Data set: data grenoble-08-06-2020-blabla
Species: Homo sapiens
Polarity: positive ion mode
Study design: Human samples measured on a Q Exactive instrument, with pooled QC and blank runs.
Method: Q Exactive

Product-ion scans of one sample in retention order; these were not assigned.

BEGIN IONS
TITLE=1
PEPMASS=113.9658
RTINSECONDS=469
55.0559 8
58.0668 9
68.0514 71
70.0669 6
72.0463 10
72.9390 100
86.0618 12
86.0732 66
90.9496 39
91.0030 33
100.0080 10
104.0838 23
108.9606 10
113.9660 21
END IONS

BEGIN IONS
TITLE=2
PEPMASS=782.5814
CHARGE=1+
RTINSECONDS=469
60.0826 8
71.0748 4
86.0984 41
98.9862 3
104.1090 2
125.0020 26
184.0763 100
782.5807 73
END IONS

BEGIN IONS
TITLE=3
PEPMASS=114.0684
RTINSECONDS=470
68.0513 9
69.0718 2
72.0462 2
72.9390 12
79.0561 1
86.0620 2
86.0732 10
90.9496 6
91.0030 6
96.0830 1
100.0081 2
104.0839 2
108.9603 1
114.0683 100
END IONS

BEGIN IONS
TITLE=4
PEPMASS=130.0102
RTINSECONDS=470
56.0512 3
60.9883 3
70.0670 3
78.9989 10
84.0463 31
84.0827 53
85.0088 8
85.0668 2
97.0097 100
108.0249 6
120.0257 40
125.0048 2
END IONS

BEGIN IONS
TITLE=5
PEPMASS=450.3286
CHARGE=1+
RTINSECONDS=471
76.0412 19
81.0718 10
93.0718 9
95.0876 10
107.0876 13
119.0877 9
121.1033 9
133.1033 9
215.1829 10
321.2625 13
339.2732 15
414.3064 100
432.3171 45
450.3282 36
END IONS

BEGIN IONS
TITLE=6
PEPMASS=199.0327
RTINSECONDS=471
55.9361 5
74.0983 15
78.9990 11
97.0097 23
100.0777 4
106.9941 42
125.0047 100
128.9529 9
130.0103 5
146.9637 6
148.0209 10
158.0054 50
158.9640 5
176.0163 37
END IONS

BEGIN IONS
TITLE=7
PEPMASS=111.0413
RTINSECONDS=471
68.0514 2
78.0006 6
79.0008 3
83.0622 3
87.0060 56
88.0062 100
96.0113 7
97.0116 79
98.0092 3
99.0157 15
100.0129 3
106.0170 5
END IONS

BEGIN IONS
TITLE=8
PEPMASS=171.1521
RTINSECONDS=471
55.0560 8
72.0463 48
78.9989 15
83.0875 15
89.0730 56
89.9419 8
97.0097 83
107.9525 7
120.0257 45
130.0102 38
130.9685 11
148.0209 100
148.9794 31
171.1519 80
END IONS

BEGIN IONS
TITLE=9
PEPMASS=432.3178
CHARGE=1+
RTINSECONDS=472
76.0412 18
81.0719 10
95.0876 8
107.0877 12
109.1034 8
119.0877 8
121.1034 8
133.1035 9
135.1191 8
147.1191 8
321.2627 11
339.2734 12
414.3065 100
432.3173 60
END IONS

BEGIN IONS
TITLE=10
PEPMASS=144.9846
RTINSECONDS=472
53.0401 3
55.0195 3
57.0351 3
62.9309 27
71.0510 13
81.0353 4
85.0302 3
93.0385 5
99.0461 50
103.9576 5
121.9684 100
122.0214 4
127.0413 14
144.9845 18
END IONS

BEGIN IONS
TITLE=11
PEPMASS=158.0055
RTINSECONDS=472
55.9361 3
78.9989 10
97.0097 37
106.9941 24
112.1142 3
120.0257 5
125.0048 100
130.0102 5
148.0208 13
158.0057 2
END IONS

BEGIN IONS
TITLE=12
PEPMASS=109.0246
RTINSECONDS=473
67.0560 6
70.9436 2
74.9996 4
77.0029 8
78.0009 3
81.0719 3
86.0084 100
87.0061 31
95.0137 12
96.0115 5
98.0156 9
109.0246 7
END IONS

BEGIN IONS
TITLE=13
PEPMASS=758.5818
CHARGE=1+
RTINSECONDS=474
60.0826 9
71.0748 4
86.0984 38
98.9862 3
104.1091 3
125.0020 24
184.0764 100
758.5809 62
END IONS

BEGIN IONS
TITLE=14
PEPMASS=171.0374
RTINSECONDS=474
55.0560 9
57.0716 5
72.0463 49
78.9990 19
83.0875 15
89.0730 59
97.0097 90
120.0258 48
125.9632 5
130.0101 43
130.9688 6
148.0209 100
148.9794 23
171.0370 11
END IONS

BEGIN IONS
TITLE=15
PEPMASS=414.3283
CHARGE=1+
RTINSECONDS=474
76.0412 26
81.0718 20
85.0304 100
93.0719 12
95.0875 22
107.0876 17
109.1033 17
119.0878 11
121.1034 13
133.1034 13
135.1191 13
147.1192 13
321.2628 14
339.2733 20
END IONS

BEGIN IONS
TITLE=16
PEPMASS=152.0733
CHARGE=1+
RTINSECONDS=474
79.0007 10
87.0060 6
88.0062 100
97.0116 87
99.0147 3
100.0163 12
106.0169 6
110.0622 68
111.0224 73
115.9663 20
116.9741 6
133.9769 15
138.9822 7
152.0731 77
END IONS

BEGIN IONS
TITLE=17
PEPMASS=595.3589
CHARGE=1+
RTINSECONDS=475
120.0829 3
124.0779 11
138.0936 5
180.1048 100
303.1749 13
305.1906 3
345.1861 3
470.2721 4
595.3578 46
END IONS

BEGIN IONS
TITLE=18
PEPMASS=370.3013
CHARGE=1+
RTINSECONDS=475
57.0352 2
60.0826 11
69.0717 2
85.0304 100
144.1043 2
370.3009 75
END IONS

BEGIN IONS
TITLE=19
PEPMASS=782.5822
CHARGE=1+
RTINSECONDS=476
60.0826 9
71.0749 4
86.0984 43
98.9863 3
104.1090 3
125.0021 25
184.0764 100
782.5812 61
END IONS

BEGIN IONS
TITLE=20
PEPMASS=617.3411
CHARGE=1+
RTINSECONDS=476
72.0827 3
146.0600 5
148.0757 6
184.0761 1
188.0707 3
190.0871 1
202.0871 50
281.1658 2
313.1570 38
315.1726 14
325.1575 7
327.1732 1
558.1732 1
617.3403 100
END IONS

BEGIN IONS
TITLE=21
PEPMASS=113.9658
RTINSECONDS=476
68.0513 78
72.0462 10
72.0826 8
72.9390 100
79.0559 8
86.0620 15
86.0733 72
90.9497 44
91.0029 36
96.0830 9
100.0080 12
104.0841 15
108.9600 11
113.9661 24
END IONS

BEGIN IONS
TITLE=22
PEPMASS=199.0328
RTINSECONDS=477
55.9361 5
74.0983 14
78.9990 10
97.0097 23
100.0778 5
106.9940 45
125.0047 100
128.9530 7
130.0101 6
146.9636 7
148.0208 11
158.0054 48
158.9641 4
176.0163 35
END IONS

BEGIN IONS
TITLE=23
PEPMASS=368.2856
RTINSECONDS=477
57.0353 2
60.0826 13
67.0561 3
81.0718 5
85.0304 100
95.0876 4
109.1032 3
144.1045 3
368.2851 89
END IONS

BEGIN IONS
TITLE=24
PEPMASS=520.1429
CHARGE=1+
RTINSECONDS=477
55.0558 1
58.0669 46
60.0825 2
72.0827 18
73.0904 3
86.0984 20
100.1142 38
104.1091 2
125.0018 5
159.0467 2
184.0763 18
201.0945 3
264.2726 2
520.1425 100
END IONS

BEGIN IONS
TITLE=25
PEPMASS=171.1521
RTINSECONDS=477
55.0559 8
72.0463 44
78.9990 14
83.0875 13
89.0729 62
89.9418 7
97.0097 81
120.0258 45
125.9633 11
130.0101 36
130.9685 12
148.0209 100
148.9794 34
171.1520 78
END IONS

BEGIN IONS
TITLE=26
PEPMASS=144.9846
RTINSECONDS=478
53.0401 2
57.0353 3
62.9308 28
71.0510 12
75.0279 2
81.0354 4
85.0302 2
93.0385 4
99.0461 44
103.9575 5
121.9683 100
122.0215 4
127.0412 12
144.9845 20
END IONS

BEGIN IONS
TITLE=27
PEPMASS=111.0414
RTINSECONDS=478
72.9390 3
78.0007 4
79.0008 5
83.0624 5
87.0060 58
88.0062 100
96.0113 7
97.0116 79
99.0157 18
100.0135 5
106.0170 7
END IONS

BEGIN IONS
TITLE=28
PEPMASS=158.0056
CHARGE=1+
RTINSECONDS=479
55.9361 5
78.9989 11
97.0097 42
106.9940 24
112.1142 3
120.0257 6
125.0047 100
128.9530 2
130.0101 5
146.9637 3
148.0209 15
158.0057 2
END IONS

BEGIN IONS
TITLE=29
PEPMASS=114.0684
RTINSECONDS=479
58.0667 1
68.0513 10
69.0718 1
72.0461 1
72.0827 1
72.9390 15
86.0619 2
86.0733 11
90.9497 6
91.0031 5
100.0079 2
104.0839 2
108.9605 2
114.0682 100
END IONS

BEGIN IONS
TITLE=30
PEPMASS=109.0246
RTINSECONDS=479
67.0562 4
74.9995 3
77.0029 10
78.0007 2
81.0718 2
86.0084 100
87.0060 28
89.0103 2
95.0137 13
96.0113 4
98.0154 13
109.0247 6
END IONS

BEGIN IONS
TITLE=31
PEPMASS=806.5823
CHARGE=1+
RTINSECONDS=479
60.0826 9
71.0749 4
86.0984 38
98.9862 3
104.1089 3
125.0021 23
146.9841 3
184.0764 100
806.5809 66
END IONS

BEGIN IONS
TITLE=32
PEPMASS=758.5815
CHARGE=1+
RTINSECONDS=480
60.0826 8
71.0748 3
86.0984 35
98.9862 3
104.1091 2
125.0020 21
184.0763 100
758.5807 59
END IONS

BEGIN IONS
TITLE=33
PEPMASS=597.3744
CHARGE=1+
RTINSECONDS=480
83.0875 3
120.0828 2
126.0935 5
138.0935 5
180.1048 100
305.1905 12
597.3735 40
END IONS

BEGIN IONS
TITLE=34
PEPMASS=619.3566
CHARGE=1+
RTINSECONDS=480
72.0827 6
73.0860 2
148.0756 15
184.0761 3
202.0869 46
315.1727 49
327.1729 3
372.8278 2
619.3559 100
END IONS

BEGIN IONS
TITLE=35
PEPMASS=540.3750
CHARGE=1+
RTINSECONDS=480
60.0826 13
71.0747 4
86.0984 37
104.1091 70
125.0020 20
184.0763 85
522.3615 2
540.3745 100
END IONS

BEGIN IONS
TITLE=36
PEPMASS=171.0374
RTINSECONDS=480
55.0559 9
72.0463 43
78.9990 13
83.0875 14
89.0729 54
97.0097 81
120.0257 46
125.9631 6
130.0101 38
130.9686 7
143.0419 5
148.0209 100
148.9795 20
171.0368 11
END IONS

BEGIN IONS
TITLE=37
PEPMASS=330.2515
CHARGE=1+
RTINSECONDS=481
55.0560 17
61.0125 15
67.0561 9
67.0623 9
69.0717 21
81.0718 18
83.0874 14
95.0876 22
97.1031 7
109.1033 11
119.0876 7
133.1037 7
313.2243 100
330.2505 32
END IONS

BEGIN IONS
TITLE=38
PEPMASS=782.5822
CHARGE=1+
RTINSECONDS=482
60.0826 8
71.0748 3
86.0984 37
98.9862 3
104.1091 3
125.0020 23
184.0764 100
782.5810 63
END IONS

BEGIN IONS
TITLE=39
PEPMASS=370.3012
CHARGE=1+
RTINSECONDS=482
57.0353 2
60.0826 11
85.0304 100
121.1034 2
144.1041 3
311.2260 2
370.3008 78
END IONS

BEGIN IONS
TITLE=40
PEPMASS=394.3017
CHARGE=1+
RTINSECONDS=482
55.0560 3
57.0353 3
60.0826 13
67.0561 6
69.0717 3
79.0562 5
81.0718 7
85.0304 75
93.0719 9
95.0874 4
107.0876 4
121.1033 4
144.1043 4
394.3012 100
END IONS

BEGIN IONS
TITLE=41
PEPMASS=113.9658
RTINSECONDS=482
68.0513 52
69.0717 7
70.0670 6
72.9390 100
81.9980 7
86.0620 11
86.0733 43
90.9496 34
91.0030 45
96.0463 6
100.0082 12
104.0839 12
108.9606 13
113.9659 17
END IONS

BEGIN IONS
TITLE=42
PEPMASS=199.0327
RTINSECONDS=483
55.9361 4
74.0983 14
78.9990 10
97.0097 23
100.0779 3
106.9941 43
125.0048 100
128.9529 7
130.0102 5
146.9637 7
148.0209 10
158.0054 45
158.9637 4
176.0163 40
END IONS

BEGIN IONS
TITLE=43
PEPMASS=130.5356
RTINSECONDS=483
56.0512 4
60.9882 4
71.9313 3
78.9988 12
84.0464 30
84.0828 49
85.0089 14
93.0385 3
94.0142 3
97.0097 100
102.0568 2
108.0250 7
120.0258 35
125.9634 4
END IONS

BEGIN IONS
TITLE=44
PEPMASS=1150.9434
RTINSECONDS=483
56.0513 19
70.0670 79
72.0827 36
74.0619 11
84.0464 46
84.0828 100
86.0984 35
91.0563 19
103.0564 16
120.0830 87
129.1045 64
136.0780 49
141.1047 12
147.0788 12
END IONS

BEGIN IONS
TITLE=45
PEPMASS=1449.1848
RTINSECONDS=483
56.0513 16
70.0670 74
72.0827 26
74.0620 14
84.0464 37
84.0828 100
86.0984 29
91.0563 11
101.0731 13
120.0830 56
129.1045 62
130.0521 18
136.0780 36
147.0790 11
END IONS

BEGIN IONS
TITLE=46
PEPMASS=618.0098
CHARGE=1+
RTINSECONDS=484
58.0669 7
72.0827 50
131.0516 2
159.0464 5
201.0942 9
217.9259 2
372.8275 19
546.9338 6
618.0093 100
END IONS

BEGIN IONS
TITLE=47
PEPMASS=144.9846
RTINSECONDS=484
57.0352 3
62.9309 25
71.0511 13
81.0356 4
85.0304 3
93.0388 3
99.0461 45
103.9575 6
121.9684 100
122.0217 4
127.0414 12
144.9844 17
END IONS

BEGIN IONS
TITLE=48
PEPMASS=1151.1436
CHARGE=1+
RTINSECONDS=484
56.0513 22
70.0670 85
72.0827 38
74.0620 14
84.0464 49
84.0828 100
86.0984 39
91.0562 25
101.0731 14
103.0563 15
120.0830 89
129.1045 68
130.0521 12
136.0780 51
END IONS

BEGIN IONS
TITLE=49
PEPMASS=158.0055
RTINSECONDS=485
55.9361 2
78.9989 10
97.0097 40
106.9940 25
112.1142 2
120.0257 4
125.0047 100
130.0101 5
148.0209 15
158.0058 2
END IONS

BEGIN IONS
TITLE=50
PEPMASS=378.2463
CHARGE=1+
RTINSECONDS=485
55.0560 5
67.0561 7
69.0718 3
79.0562 6
81.0718 6
82.0671 26
91.0562 3
93.0719 6
95.0876 5
96.0828 6
245.2303 4
262.2571 100
360.2354 9
378.2465 20
END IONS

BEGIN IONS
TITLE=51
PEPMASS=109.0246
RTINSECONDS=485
67.0561 3
74.9996 4
77.0030 9
78.0008 3
84.0049 3
86.0084 100
87.0060 28
95.0137 12
96.0113 5
98.0155 12
109.0246 5
END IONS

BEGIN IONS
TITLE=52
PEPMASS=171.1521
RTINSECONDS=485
55.0560 9
72.0463 47
78.9990 14
83.0875 12
89.0729 56
89.9418 10
97.0097 89
120.0258 49
125.9633 8
130.0102 41
130.9686 14
148.0209 100
148.9795 43
171.1519 83
END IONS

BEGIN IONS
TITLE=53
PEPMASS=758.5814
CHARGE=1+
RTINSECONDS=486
60.0826 8
71.0748 4
86.0984 36
98.9862 3
104.1091 3
125.0020 24
184.0764 100
758.5807 60
END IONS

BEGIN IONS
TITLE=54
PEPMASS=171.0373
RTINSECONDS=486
55.0559 8
72.0463 47
78.9989 13
83.0875 14
89.0729 54
89.9418 5
97.0097 76
120.0258 47
125.9635 6
130.0101 36
130.9686 6
148.0209 100
148.9794 23
171.0372 10
END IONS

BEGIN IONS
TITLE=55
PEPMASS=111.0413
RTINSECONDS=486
68.0512 2
68.9801 2
78.0006 5
79.0009 4
83.0624 2
87.0061 58
88.0062 100
90.0102 4
90.9498 2
96.0114 10
97.0116 93
99.0157 16
100.0133 3
106.0170 6
END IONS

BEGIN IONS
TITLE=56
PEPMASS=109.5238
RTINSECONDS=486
72.9390 2
78.0006 8
86.0084 6
87.0061 100
96.0114 12
END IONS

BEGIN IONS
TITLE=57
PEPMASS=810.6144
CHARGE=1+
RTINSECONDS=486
60.0826 9
71.0747 4
86.0984 40
98.9861 3
104.1088 2
125.0020 27
184.0763 100
810.6117 60
END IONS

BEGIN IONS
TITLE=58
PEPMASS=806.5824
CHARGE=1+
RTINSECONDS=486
60.0826 10
71.0748 4
86.0984 46
98.9862 3
104.1089 3
125.0020 28
146.9841 4
184.0764 100
806.5807 81
END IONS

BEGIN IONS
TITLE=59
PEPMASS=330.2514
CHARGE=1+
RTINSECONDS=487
55.0560 13
61.0125 14
67.0561 22
69.0718 21
81.0718 40
83.0874 15
95.0876 30
97.1033 10
109.1034 16
123.1190 9
193.1982 33
217.1985 11
313.2244 100
330.2508 35
END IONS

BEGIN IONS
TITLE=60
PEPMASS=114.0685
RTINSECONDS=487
68.0515 8
69.0715 1
72.0463 2
72.0826 1
72.9390 17
83.0875 1
86.0620 3
86.0733 10
90.9499 7
91.0030 6
96.0827 1
104.0840 3
108.9605 2
114.0684 100
END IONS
